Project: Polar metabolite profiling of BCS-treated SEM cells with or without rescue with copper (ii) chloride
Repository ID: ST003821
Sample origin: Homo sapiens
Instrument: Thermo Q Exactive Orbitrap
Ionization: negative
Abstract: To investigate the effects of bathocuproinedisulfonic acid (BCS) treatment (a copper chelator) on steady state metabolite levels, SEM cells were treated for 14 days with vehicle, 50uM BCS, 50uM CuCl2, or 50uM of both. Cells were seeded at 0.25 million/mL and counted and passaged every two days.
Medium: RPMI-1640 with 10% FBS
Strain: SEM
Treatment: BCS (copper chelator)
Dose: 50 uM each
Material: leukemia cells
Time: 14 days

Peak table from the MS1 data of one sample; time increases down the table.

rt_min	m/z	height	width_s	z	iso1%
9.15	253.057	7.7e5	12	1	10
9.15	289.068	2.8e5	10	-	-
9.15	146.059	2.5e5	9	-	-
9.15	319.067	2.5e5	19	-	-
9.15	309.046	2.0e5	39	-	-
9.15	125.036	1.7e5	6	-	-
9.15	244.018	1.5e5	12	-	-
9.15	351.037	1.5e5	18	-	-
9.15	367.069	1.5e5	16	-	-
9.15	339.058	1.1e5	13	-	-
9.15	106.996	1.1e5	28	-	-
9.15	86.025	1.1e5	10	-	-
9.17	349.078	5.7e5	19	-	-
9.17	307.031	3.0e5	12	-	-
9.17	497.096	2.6e5	12	1	23
9.17	277.037	1.3e5	25	-	-
9.17	395.009	1.2e5	58	-	-
9.18	273.025	1.4e6	14	-	-
9.18	313.113	7.4e5	7	-	-
9.18	371.063	5.4e5	12	1	24
9.18	193.036	4.1e5	16	-	-
9.18	313.057	2.4e5	21	-	-
9.18	245.078	2.0e5	9	-	-
9.18	427.091	1.6e5	9	-	-
9.18	808.176	1.2e5	7	-	-
9.18	152.035	1.1e5	22	-	-
9.18	144.111	1.1e5	39	-	-
9.20	186.005	6.7e5	10	-	-
9.20	171.030	4.9e5	25	-	-
9.20	173.046	3.8e5	13	-	-
9.20	505.013	3.8e5	13	1	25
9.20	214.049	3.7e5	10	-	-
9.20	200.057	2.5e5	12	-	-
9.20	317.052	2.0e5	40	-	-
9.20	319.028	1.0e5	10	-	-
9.20	425.073	9.9e4	13	-	-
9.22	243.015	1.2e6	12	-	-
9.22	427.036	3.7e5	12	1	17
9.22	426.040	1.1e5	12	-	-
9.23	540.053	1.0e6	9	1	15
9.23	218.067	6.5e5	10	-	-
9.23	271.987	1.5e5	12	-	-
9.23	504.017	1.1e5	12	-	-
9.25	299.098	2.7e5	7	-	-
9.25	195.051	9.4e5	15	1	7
9.25	251.041	5.9e5	30	-	-
9.25	289.056	4.6e5	27	-	-
9.25	185.009	3.4e5	21	-	-
9.25	145.051	2.4e5	215	-	-
9.25	265.035	1.3e5	10	-	-
9.25	366.988	1.1e5	19	-	-
9.27	435.107	1.5e5	11	1	10
9.28	114.020	4.7e5	18	-	-
9.28	295.067	2.6e5	13	-	-
9.28	373.078	2.1e5	12	-	-
9.30	257.030	1.5e6	27	1	12
9.30	233.972	6.5e5	20	-	-
9.30	379.089	3.4e5	33	-	-
9.30	285.082	2.5e5	9	-	-
9.30	333.084	2.5e5	11	-	-
9.30	195.030	2.3e5	36	-	-
9.30	563.950	1.8e5	18	1	36
9.30	375.057	1.6e5	35	1	12
9.30	229.047	1.6e5	9	-	-
9.30	291.072	1.4e5	18	-	-
9.33	113.036	8.8e5	12	-	-
9.33	153.028	3.4e5	12	-	-
9.33	129.056	3.4e5	584	-	-
9.33	278.060	1.8e5	32	-	-
9.33	322.058	1.1e5	16	-	-
9.33	367.052	1.0e5	11	-	-
9.35	155.072	9.7e4	15	-	-
9.38	345.058	1.7e5	24	-	-
9.40	198.954	2.1e5	33	-	-
9.40	343.031	1.8e5	17	-	-
9.40	258.921	1.7e5	14	-	-
9.40	267.015	1.3e5	10	-	-
9.40	112.986	1.3e5	18	-	-
9.40	99.045	1.2e5	18	-	-
9.40	169.098	1.0e5	15	-	-
9.45	229.035	7.5e5	25	-	-
9.45	335.043	4.3e5	15	-	-
9.45	169.014	4.2e5	15	-	-
9.45	387.058	3.2e5	13	-	-
9.45	351.094	2.8e5	10	1	13
9.45	100.986	1.3e5	42	-	-
9.45	144.067	1.3e5	18	-	-
9.45	123.045	1.2e5	37	-	-
9.45	170.046	1.0e5	9	-	-
9.47	460.961	3.3e5	6	1	17
9.47	301.057	2.5e5	22	-	-
9.48	231.062	2.9e5	17	-	-
9.48	167.035	2.7e5	42	-	-
9.48	266.999	1.9e5	19	-	-
9.48	334.048	1.3e5	12	-	-
9.48	327.047	1.3e5	10	-	-
9.48	311.041	1.3e5	41	-	-
9.48	302.100	1.2e5	9	-	-
9.48	367.089	1.2e5	20	-	-
9.48	390.982	1.0e5	15	-	-
9.50	169.026	5.7e5	12	-	-
9.50	344.977	5.5e5	16	-	-
9.50	259.057	5.2e5	9	-	-
9.50	272.041	3.1e5	22	-	-
9.50	339.960	2.7e5	10	-	-
9.50	185.969	2.4e5	31	-	-
9.50	625.952	2.0e5	9	1	48
9.50	332.060	1.9e5	6	-	-
9.50	239.020	1.6e5	26	-	-
9.50	343.980	1.5e5	5	-	-
9.50	100.040	1.4e5	37	-	-
9.50	416.947	1.3e5	31	-	-
9.50	133.087	1.1e5	28	-	-
9.50	403.942	9.9e4	9	-	-
9.52	399.012	1.3e5	7	-	-
9.53	146.039	7.3e5	10	-	-
9.53	211.025	6.6e5	12	-	-
9.53	682.133	4.3e5	12	1	25
9.53	332.076	3.9e5	42	-	-
9.53	159.041	3.6e5	40	-	-
9.53	315.069	2.9e5	10	-	-
9.53	185.987	2.8e5	12	-	-
9.53	309.019	2.5e5	9	-	-
9.53	250.020	2.3e5	10	-	-
9.53	185.082	2.3e5	260	-	-
9.53	184.002	2.3e5	13	-	-
9.53	292.068	2.2e5	11	-	-
9.53	372.971	2.1e5	14	-	-
9.53	250.093	1.6e5	9	-	-
9.53	262.057	1.4e5	16	-	-
9.53	357.134	1.3e5	12	-	-
9.53	281.052	1.3e5	30	-	-
9.53	169.051	1.1e5	15	-	-
9.53	179.020	1.0e5	9	-	-
9.54	461.095	9.7e4	16	-	-
9.55	277.057	1.3e6	42	-	-
9.55	149.024	7.3e5	27	-	-
9.55	74.025	6.8e5	12	-	-
9.55	265.057	6.4e5	30	-	-
9.55	333.047	6.4e5	15	-	-
9.55	243.062	4.7e5	9	-	-
9.55	235.046	3.8e5	36	-	-
9.55	272.089	3.7e5	43	-	-
9.55	177.041	3.7e5	13	-	-
9.55	377.073	3.7e5	18	1	24
9.55	213.982	3.6e5	24	-	-
9.55	361.078	3.5e5	12	1	20
9.55	265.083	3.5e5	9	-	-
9.55	232.046	3.1e5	9	-	-
9.55	319.067	2.9e5	18	-	-
9.55	241.036	2.8e5	13	-	-
9.55	271.046	2.5e5	14	-	-
9.55	389.074	2.5e5	18	1	11
9.55	363.038	2.4e5	3	-	-
9.55	321.096	2.3e5	9	-	-
9.55	453.089	2.2e5	14	-	-
9.55	337.042	1.9e5	10	-	-
9.55	329.052	1.9e5	21	-	-
9.55	396.998	1.8e5	10	-	-
9.55	279.036	1.8e5	22	-	-
9.55	349.020	1.7e5	9	-	-
9.55	155.035	1.7e5	37	-	-
9.55	419.085	1.7e5	13	-	-
9.55	394.992	1.6e5	36	-	-
9.55	353.037	1.5e5	9	-	-
9.55	249.062	1.5e5	18	-	-
9.55	232.083	1.4e5	4	-	-
9.55	359.044	1.4e5	9	-	-
9.55	345.046	1.3e5	28	-	-
9.55	175.025	1.3e5	13	-	-
9.55	336.075	1.2e5	31	-	-
9.55	249.025	1.1e5	13	-	-
9.55	425.095	1.1e5	16	-	-
9.55	395.063	1.0e5	7	-	-
9.55	351.057	1.0e5	4	-	-
9.55	339.037	9.7e4	22	-	-
9.57	293.052	8.4e5	15	-	-
9.57	305.052	5.6e5	30	-	-
9.57	287.041	3.4e5	22	-	-
9.57	227.067	2.3e5	12	-	-
9.57	319.079	2.3e5	15	-	-
9.57	299.041	2.0e5	18	-	-
9.57	531.976	1.4e5	10	-	-
9.57	290.052	1.4e6	12	1	15
9.57	409.099	1.2e6	37	-	-
9.57	104.035	1.1e6	13	-	-
9.57	246.062	8.7e5	12	1	11
9.57	255.015	8.1e5	22	1	10
9.57	323.041	7.1e5	9	1	16
9.57	212.057	6.6e5	27	-	-
9.57	147.043	5.1e5	10	-	-
9.57	134.049	5.0e5	10	-	-
9.57	337.062	4.7e5	6	-	-
9.57	341.052	4.4e5	15	-	-
9.57	535.027	4.3e5	28	1	20
9.57	108.042	3.6e5	13	-	-
9.57	228.051	3.5e5	11	-	-
9.57	365.073	3.0e5	10	-	-
9.57	205.035	2.5e5	18	-	-
9.57	230.986	2.4e5	3	-	-
